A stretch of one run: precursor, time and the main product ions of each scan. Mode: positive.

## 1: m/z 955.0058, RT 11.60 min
220.2524 = 8
227.0679 = 18
235.2659 = 10
237.1900 = 7
251.2693 = 7
284.2516 = 7
363.1174 = 7
431.1311 = 8
481.4688 = 7
490.5460 = 9
493.5314 = 7
507.5666 = 7
514.4819 = 7
526.3093 = 7
580.7018 = 9
614.7300 = 7
632.7116 = 100
633.7216 = 30
634.7171 = 17
635.7104 = 7
641.5380 = 7
641.5880 = 10
653.6989 = 7
874.0221 = 7
887.0751 = 60
888.0827 = 29
889.0695 = 9
952.1407 = 7

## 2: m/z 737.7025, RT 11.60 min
83.9075 = 11
159.0428 = 18
227.0673 = 39
363.1124 = 23
431.1396 = 26
489.1308 = 10
494.8215 = 11
495.8227 = 10
531.4966 = 12
559.5572 = 78
560.5623 = 31
566.5654 = 10
574.5414 = 10
575.5609 = 18
576.5713 = 10
587.5682 = 20
588.5779 = 17
603.5707 = 18
605.5738 = 11
619.6118 = 100
620.6168 = 46
621.6199 = 10
635.6142 = 27
636.6100 = 20
653.6328 = 28
655.6341 = 12
735.7565 = 19
735.8662 = 15

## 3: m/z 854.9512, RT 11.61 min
159.0438 = 4
224.2766 = 8
227.0670 = 17
248.2520 = 16
261.0385 = 3
266.1017 = 3
362.3851 = 10
363.1096 = 4
475.5180 = 6
489.5504 = 11
490.5551 = 5
567.1696 = 5
580.6877 = 3
581.7009 = 5
584.1782 = 4
589.0787 = 3
602.6890 = 100
603.6904 = 32
604.6966 = 11
605.6933 = 5
620.7181 = 7
622.7025 = 3
632.7119 = 10
652.2148 = 4
686.6718 = 3
719.2114 = 5
784.7789 = 4
853.0238 = 4

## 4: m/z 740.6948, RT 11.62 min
459.4555 = 4
473.4793 = 3
514.5013 = 2
559.5596 = 71
560.5630 = 20
561.5640 = 5
587.5668 = 13
588.5695 = 5
619.6119 = 100
620.6155 = 37
621.6205 = 10

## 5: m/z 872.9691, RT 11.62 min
227.0686 = 21
232.2435 = 9
246.2375 = 8
264.2608 = 6
362.4479 = 6
363.1193 = 18
363.3659 = 8
376.3978 = 8
431.1371 = 16
476.5795 = 9
477.5779 = 6
487.5350 = 10
494.8319 = 8
499.1649 = 13
547.6290 = 7
567.1769 = 12
580.6890 = 8
582.6123 = 7
598.6166 = 7
616.7166 = 7
617.7485 = 7
618.6910 = 100
619.6951 = 41
620.6956 = 11
621.6107 = 6
621.6991 = 7
632.7072 = 10
871.0433 = 10

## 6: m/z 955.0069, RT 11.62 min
136.1089 = 9
157.0698 = 7
224.2788 = 9
227.0651 = 11
276.3245 = 8
319.1746 = 8
333.0800 = 11
352.3521 = 7
353.2867 = 10
367.2448 = 11
371.4408 = 8
477.5417 = 9
533.1342 = 8
570.0619 = 8
602.6836 = 8
617.5780 = 10
620.7048 = 11
622.0822 = 10
629.5607 = 8
632.7097 = 100
633.7119 = 41
634.7247 = 13
703.2252 = 9
787.2509 = 10
887.0778 = 36
887.1485 = 11
888.0769 = 33
952.1577 = 8

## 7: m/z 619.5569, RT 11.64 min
157.0748 = 8
159.0424 = 12
227.0668 = 12
239.2107 = 11
370.8731 = 9
444.4640 = 9
459.4540 = 11
460.4581 = 17
473.4800 = 32
485.4867 = 19
486.4915 = 22
515.4921 = 9
516.5035 = 11
521.5616 = 9
531.5143 = 9
532.5114 = 11
537.5549 = 8
559.5585 = 100
560.5620 = 39
561.5677 = 9
573.5884 = 8
587.5640 = 32
588.5751 = 9
588.7114 = 9
616.6131 = 17
617.1064 = 28
617.7361 = 26
617.8141 = 9

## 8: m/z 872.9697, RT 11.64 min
159.0410 = 7
207.2237 = 4
227.0662 = 30
243.0588 = 4
246.2359 = 6
264.2908 = 5
267.3238 = 5
363.1117 = 6
364.3744 = 7
396.4592 = 5
431.1352 = 6
476.5839 = 5
487.5315 = 5
492.5255 = 6
494.4156 = 5
499.1575 = 7
522.8690 = 5
567.1890 = 5
574.6817 = 5
597.4944 = 5
597.6031 = 10
602.6788 = 7
618.6912 = 100
619.6935 = 44
620.6966 = 13
632.7156 = 5
672.8478 = 5
854.2809 = 5

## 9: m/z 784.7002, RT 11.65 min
227.0668 = 49
273.2758 = 30
363.1104 = 50
413.4847 = 25
421.0262 = 28
453.4661 = 25
504.4276 = 32
527.4758 = 31
528.4799 = 54
529.4802 = 33
542.5110 = 100
543.5210 = 63
544.5101 = 31
584.1833 = 31
605.5731 = 26
621.6353 = 32
627.1557 = 28
642.6044 = 77
643.6196 = 49
647.8238 = 25
648.1886 = 26
665.6374 = 33
666.6653 = 46
700.3514 = 28
717.3450 = 33
782.0120 = 36
782.9214 = 46
783.0182 = 32

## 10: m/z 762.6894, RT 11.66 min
496.4643 = 8
498.4801 = 11
527.4774 = 44
528.4836 = 19
538.4999 = 90
539.5033 = 34
542.5080 = 57
543.5104 = 20
559.5594 = 16
587.5701 = 12
598.5841 = 34
599.5889 = 9
602.6011 = 36
603.6057 = 14
619.6119 = 9
625.5955 = 13
639.6141 = 100
640.6138 = 46
641.6185 = 14
642.6130 = 63
643.6140 = 28
657.6344 = 30
658.6367 = 9
680.7131 = 14
702.7071 = 46
703.7102 = 26
730.7136 = 25
731.7216 = 9

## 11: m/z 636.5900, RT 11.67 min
91.0266 = 9
103.0441 = 8
159.0460 = 43
160.0495 = 11
227.0677 = 100
229.8177 = 7
239.2120 = 9
257.3215 = 7
282.9608 = 8
363.1137 = 47
364.1167 = 10
371.3938 = 10
381.0067 = 9
431.1367 = 29
431.3680 = 7
432.1374 = 8
445.4237 = 7
463.4635 = 7
499.1579 = 14
532.5137 = 8
561.5692 = 8
567.1844 = 18
568.1718 = 7
569.6102 = 15
587.5762 = 8
607.2100 = 8
626.5975 = 8
633.7521 = 15

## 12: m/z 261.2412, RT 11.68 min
151.9512 = 70
156.0437 = 73
157.1396 = 70
159.1720 = 62
244.2175 = 58
259.2406 = 100
259.2787 = 57

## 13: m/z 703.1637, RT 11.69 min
91.0258 = 10
92.0312 = 11
155.1501 = 12
159.0451 = 42
227.0669 = 100
295.0892 = 18
363.1169 = 28
364.1228 = 16
429.1721 = 9
431.1352 = 88
432.1357 = 11
499.1625 = 19
567.1883 = 12
570.0574 = 9
601.5837 = 10
615.6015 = 9
635.1957 = 10
637.2399 = 10
649.2487 = 9
658.6317 = 12
669.8095 = 12
670.3005 = 9
699.3544 = 20
699.8574 = 48
700.3504 = 21
700.8655 = 10
701.3875 = 9
701.6318 = 9

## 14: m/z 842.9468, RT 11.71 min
224.2808 = 4
227.0673 = 6
262.2766 = 12
263.2810 = 6
376.4043 = 24
377.4053 = 6
379.4125 = 3
431.1355 = 3
489.5513 = 2
503.5692 = 16
504.5722 = 3
616.7151 = 100
617.7168 = 33
618.7184 = 7
634.7292 = 6
635.7417 = 4
703.2342 = 2

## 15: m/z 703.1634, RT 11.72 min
95.1330 = 8
159.0445 = 54
160.0576 = 10
227.0678 = 68
229.0707 = 8
243.2519 = 8
295.0917 = 31
363.1133 = 22
431.1384 = 100
433.1346 = 16
434.9316 = 8
481.5002 = 10
499.1632 = 21
503.5354 = 8
524.8774 = 8
557.5399 = 16
559.5552 = 8
567.1757 = 34
569.2006 = 9
601.6287 = 13
662.8405 = 8
670.8223 = 9
698.8333 = 10
699.3453 = 13
699.8503 = 20
700.3612 = 14
700.6426 = 9
700.8654 = 13

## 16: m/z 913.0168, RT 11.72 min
227.0685 = 32
260.2577 = 16
264.2865 = 13
363.1151 = 13
392.4037 = 18
395.4500 = 25
396.4640 = 15
482.7982 = 11
503.5178 = 11
519.5661 = 11
522.8582 = 15
555.5291 = 13
581.5139 = 13
591.5630 = 23
610.7224 = 12
616.7094 = 27
617.7110 = 11
631.5890 = 13
632.7166 = 100
633.7188 = 57
634.7248 = 16
639.6169 = 15
640.6153 = 12
908.9946 = 11
910.0172 = 16
911.0251 = 18
911.1248 = 14
911.1982 = 11

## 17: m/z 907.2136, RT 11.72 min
224.2778 = 22
227.0674 = 82
248.2509 = 21
363.1132 = 49
392.4102 = 15
431.1405 = 41
499.1645 = 32
500.1602 = 16
537.5022 = 30
538.5054 = 25
555.5323 = 34
556.5159 = 13
567.1821 = 12
581.5248 = 13
602.6843 = 30
603.6917 = 19
611.7296 = 13
618.7294 = 14
619.6204 = 17
631.5826 = 21
632.7160 = 100
635.2106 = 17
636.2115 = 20
703.2282 = 29
747.6129 = 12
771.2547 = 17
839.2728 = 13
905.0665 = 34

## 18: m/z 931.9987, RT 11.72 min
108.0227 = 8
155.1479 = 8
227.0672 = 17
362.3802 = 36
503.5015 = 9
521.5304 = 8
529.3235 = 8
537.5013 = 12
565.5443 = 12
593.5817 = 10
594.5889 = 13
594.6388 = 8
602.6866 = 100
603.6923 = 42
604.7027 = 9
607.5673 = 8
618.6968 = 15
632.7136 = 13
635.1979 = 8
653.6415 = 11
654.6334 = 10
659.6372 = 8
694.8390 = 8
799.9681 = 9
928.1465 = 8
930.0553 = 10
930.1313 = 8
930.2275 = 8

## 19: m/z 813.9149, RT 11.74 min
159.0445 = 3
176.1979 = 4
203.1418 = 4
210.9310 = 3
224.2823 = 3
227.0681 = 6
228.0808 = 3
363.1030 = 3
434.4670 = 3
461.4751 = 4
475.5096 = 3
534.5419 = 22
535.5465 = 100
536.4220 = 3
536.4666 = 3
536.5535 = 45
536.6432 = 3
537.5521 = 8
539.4964 = 3
551.0548 = 3
561.6456 = 3
567.1873 = 3
695.6918 = 4
695.7255 = 3
728.3651 = 3
752.4480 = 3
812.0104 = 3
812.1384 = 4

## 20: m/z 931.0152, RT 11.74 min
159.0495 = 4
224.2796 = 8
227.0692 = 8
248.2571 = 9
249.2516 = 5
362.3788 = 11
363.1024 = 5
377.4384 = 5
489.5526 = 6
494.8227 = 7
521.5298 = 5
537.5121 = 4
542.4916 = 4
565.5403 = 11
566.5377 = 6
591.5594 = 5
594.5871 = 5
602.6919 = 100
603.6926 = 28
604.6958 = 14
605.6959 = 4
620.7083 = 4
632.7114 = 7
633.7292 = 6
653.6282 = 9
669.1276 = 4
886.0018 = 5
928.1934 = 4

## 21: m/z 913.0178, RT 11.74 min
224.2748 = 11
227.0677 = 17
260.2591 = 9
262.2794 = 13
278.2789 = 8
309.3510 = 8
376.4054 = 8
392.4035 = 9
431.1254 = 10
439.3677 = 10
494.8127 = 12
555.5206 = 10
559.5198 = 11
577.5750 = 13
579.5671 = 15
591.5681 = 25
592.5756 = 12
614.5699 = 14
616.7117 = 96
617.7197 = 17
631.5876 = 9
632.5803 = 16
632.7181 = 100
633.7217 = 38
634.5912 = 10
634.7338 = 19
910.0258 = 19
911.0226 = 11

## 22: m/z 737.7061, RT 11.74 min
227.0681 = 9
363.1116 = 2
431.1353 = 3
433.1424 = 2
459.4568 = 3
460.4608 = 3
470.1777 = 4
473.4701 = 3
474.4789 = 3
494.8163 = 2
519.5102 = 3
531.5084 = 2
559.5610 = 51
560.5684 = 23
561.5703 = 5
575.5640 = 4
576.5628 = 4
587.5679 = 11
588.5715 = 7
619.6130 = 100
619.6946 = 3
620.6156 = 32
621.6235 = 8
635.6182 = 2
637.6282 = 3
653.6392 = 4
735.8339 = 2
735.8849 = 3

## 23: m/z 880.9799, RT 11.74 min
136.1023 = 5
224.2791 = 9
227.0677 = 5
248.2544 = 16
264.2906 = 6
282.3114 = 6
350.3310 = 6
362.3811 = 19
363.3837 = 6
377.3987 = 9
377.4423 = 5
392.4062 = 5
395.4606 = 6
417.8277 = 5
431.1462 = 7
489.5523 = 12
519.5707 = 9
580.6942 = 5
602.6918 = 91
603.6923 = 42
604.6953 = 7
618.6940 = 8
621.7215 = 7
632.7148 = 100
633.7281 = 7
877.0715 = 6
878.0612 = 6
879.1130 = 5

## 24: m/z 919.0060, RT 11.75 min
224.2783 = 8
227.0700 = 9
262.2755 = 9
363.1053 = 5
376.4048 = 17
377.4089 = 4
503.5687 = 18
567.5002 = 4
579.5693 = 9
591.5576 = 7
602.6879 = 5
606.5696 = 4
616.7119 = 100
617.7152 = 73
618.7147 = 20
618.7888 = 4
619.7184 = 5
625.5508 = 14
627.5532 = 5
634.7373 = 11
635.7311 = 9
636.6346 = 5
678.3210 = 4
784.8926 = 4
870.0136 = 5
886.0140 = 5
916.0659 = 6
917.0624 = 4

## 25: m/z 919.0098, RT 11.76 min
224.2753 = 3
227.0664 = 5
262.2767 = 8
363.1120 = 3
376.4030 = 7
489.5559 = 4
499.1553 = 2
503.5693 = 7
504.5683 = 3
591.5737 = 2
616.7128 = 100
617.7154 = 27
618.7206 = 8
619.7119 = 2
625.5400 = 5
626.5402 = 2
627.5311 = 3
634.7278 = 7
643.5686 = 2
644.5635 = 2
916.0793 = 3
917.0748 = 3

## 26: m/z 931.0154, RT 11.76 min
223.2429 = 4
227.0674 = 18
243.0484 = 4
248.2508 = 10
319.0291 = 5
320.3636 = 5
362.3779 = 7
431.1408 = 11
475.5164 = 8
491.1379 = 6
495.8284 = 7
503.4985 = 7
521.5168 = 7
534.5465 = 5
565.5342 = 6
566.5374 = 7
586.5345 = 6
593.5842 = 13
602.6921 = 100
603.6932 = 30
604.7079 = 6
606.5519 = 5
607.5637 = 8
620.7680 = 7
621.7423 = 4
632.6985 = 7
653.6375 = 10
885.9823 = 5

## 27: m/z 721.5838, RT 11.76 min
85.0820 = 29
116.1141 = 30
191.1212 = 28
195.1993 = 52
227.0669 = 100
243.0471 = 29
363.7596 = 28
380.0987 = 30
431.1415 = 40
455.1253 = 30
481.4689 = 28
483.4668 = 36
485.4425 = 29
499.1588 = 41
517.0540 = 36
555.5107 = 30
567.1829 = 39
575.4786 = 31
621.5468 = 33
635.5540 = 38
638.7232 = 33
642.1735 = 32
685.7839 = 66
689.6133 = 32
690.6189 = 28
691.6130 = 35
718.7219 = 30
719.1813 = 56

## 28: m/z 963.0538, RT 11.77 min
136.1066 = 9
159.0481 = 18
227.0682 = 12
235.2751 = 9
243.0622 = 10
260.2618 = 11
264.2893 = 8
292.3452 = 9
363.1118 = 15
378.4436 = 9
395.4554 = 11
431.1359 = 14
519.5593 = 11
554.6807 = 10
594.7253 = 12
621.5617 = 9
625.1992 = 11
632.7136 = 100
632.8047 = 9
633.7170 = 39
669.5177 = 9
719.7308 = 9
733.0229 = 8
798.8088 = 10
931.9023 = 8
960.0197 = 10
960.2119 = 8
961.0133 = 8

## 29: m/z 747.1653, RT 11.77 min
146.1877 = 47
209.2171 = 39
227.0658 = 69
227.2605 = 40
269.0941 = 40
296.2581 = 44
355.0775 = 39
371.3606 = 35
380.1181 = 34
423.5052 = 37
431.1386 = 50
473.2460 = 35
495.8157 = 53
505.5285 = 41
558.0561 = 36
602.5714 = 36
609.2234 = 42
616.3970 = 37
621.6096 = 36
622.6298 = 46
709.7461 = 60
710.6927 = 37
723.8320 = 38
726.2383 = 35
743.5468 = 37
743.8615 = 56
745.1404 = 49
745.2173 = 100

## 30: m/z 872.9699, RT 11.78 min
159.0440 = 10
206.1881 = 7
224.2402 = 6
224.2769 = 16
227.0670 = 17
264.2542 = 7
363.1128 = 17
363.3773 = 10
377.4438 = 7
378.3767 = 7
380.4389 = 7
395.4536 = 6
396.4578 = 9
431.1392 = 6
490.5409 = 8
491.5533 = 7
493.5652 = 11
494.5797 = 7
499.1638 = 9
506.5986 = 7
574.6725 = 7
597.6157 = 9
618.6917 = 100
619.6971 = 22
620.7330 = 10
621.7040 = 9
632.7162 = 10
733.8747 = 12

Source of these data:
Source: Cyanobacteria
Acquired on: maXis
Preparation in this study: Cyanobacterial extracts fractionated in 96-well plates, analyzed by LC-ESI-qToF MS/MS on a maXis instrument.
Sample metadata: method: LC-ESI-qToF MS/MS, maXis
Project: Cyanobacteria
Accession: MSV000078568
